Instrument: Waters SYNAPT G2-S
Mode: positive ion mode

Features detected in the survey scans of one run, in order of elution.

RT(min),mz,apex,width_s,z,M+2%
14.32,696.684,5.5e2,19,-,-
14.32,195.119,4.9e2,37,-,-
14.32,745.567,4.8e2,47,-,-
14.32,901.727,4.6e2,21,-,-
14.32,947.427,4.1e2,23,-,-
14.32,435.210,4.0e2,47,-,-
14.32,597.102,3.9e2,15,-,-
14.32,230.246,3.7e2,9,-,-
14.35,173.076,9.0e2,22,-,-
14.35,733.582,8.0e2,31,-,-
14.35,565.332,7.8e2,17,-,-
14.35,636.510,7.4e2,15,-,-
14.35,341.249,7.0e2,13,-,-
14.35,901.739,6.3e2,13,-,-
14.35,133.081,6.2e2,13,-,-
14.35,184.885,5.5e2,15,-,-
14.35,627.242,4.2e2,17,-,-
14.35,326.381,4.0e2,34,-,-
14.35,731.615,3.9e2,26,-,-
14.35,607.382,3.9e2,17,-,-
14.35,817.666,3.8e2,15,-,-
14.35,313.277,3.3e2,15,-,-
14.35,803.651,3.0e2,13,-,-
14.35,105.027,2.8e2,11,-,-
14.41,761.604,8.4e2,32,1,-
14.41,948.782,7.8e2,40,-,-
14.41,722.573,5.3e2,19,-,-
14.41,745.576,3.8e2,32,-,-
14.41,471.299,3.4e2,17,-,-
14.41,523.355,3.1e2,21,-,-
14.44,670.579,8.5e2,17,-,-
14.44,747.591,8.5e2,19,1,-
14.44,181.105,7.5e2,31,-,-
14.44,451.186,6.8e2,13,-,-
14.44,158.091,6.6e2,15,-,-
14.44,667.672,6.3e2,19,-,-
14.44,427.293,6.2e2,27,-,-
14.44,301.077,5.9e2,19,-,-
14.44,579.356,5.9e2,17,-,-
14.44,242.925,5.8e2,13,-,-
14.44,661.525,5.7e2,73,-,-
14.44,947.243,5.0e2,21,-,-
14.44,459.287,4.8e2,21,-,-
14.44,708.593,4.3e2,35,-,-
14.44,731.555,4.1e2,13,-,-
14.44,717.533,3.6e2,27,-,-
14.44,158.959,3.3e2,13,-,-
14.48,285.096,6.9e2,17,-,-
14.48,773.553,5.7e2,10,-,-
14.48,610.205,3.9e2,19,-,-
14.48,106.945,3.6e2,15,-,-
14.48,208.153,3.3e2,13,-,-
14.48,667.660,3.1e2,13,-,-
14.51,621.400,7.5e2,17,-,-
14.51,230.138,4.7e2,51,-,-
14.54,154.129,5.5e2,19,-,-
14.54,273.167,4.0e2,37,-,-
14.54,156.038,3.3e2,15,-,-
14.54,130.060,2.5e2,17,-,-
14.58,282.907,8.7e2,11,-,-
14.58,125.965,8.3e2,11,-,-
14.58,145.976,8.0e2,9,-,-
14.58,135.964,4.9e2,13,-,-
14.58,312.331,4.8e2,13,-,-
14.58,84.939,4.5e2,11,-,-
14.58,92.497,4.5e2,15,-,-
14.58,256.892,4.5e2,13,-,-
14.63,104.948,9.1e2,11,-,-
14.63,97.985,9.0e2,7,-,-
14.63,140.956,8.1e2,9,-,-
14.63,188.897,7.5e2,9,-,-
14.63,217.884,6.5e2,9,-,-
14.63,88.995,6.5e2,13,-,-
14.63,313.909,5.2e2,11,-,-
14.67,109.963,8.0e2,7,-,-
14.67,93.968,6.8e2,7,-,-
14.67,127.951,5.8e2,7,-,-
14.67,183.960,3.7e2,13,-,-
14.69,125.958,6.9e2,11,-,-
14.69,113.971,4.3e2,14,-,-
14.72,116.970,8.8e2,12,-,-
14.72,138.959,3.0e2,9,-,-
14.72,108.955,2.3e2,15,-,-
14.76,221.893,3.3e2,14,-,-
14.84,135.921,3.0e2,10,-,-
14.87,158.944,3.0e2,14,-,-
14.89,160.945,9.1e2,24,-,-
14.89,114.957,2.6e2,8,-,-
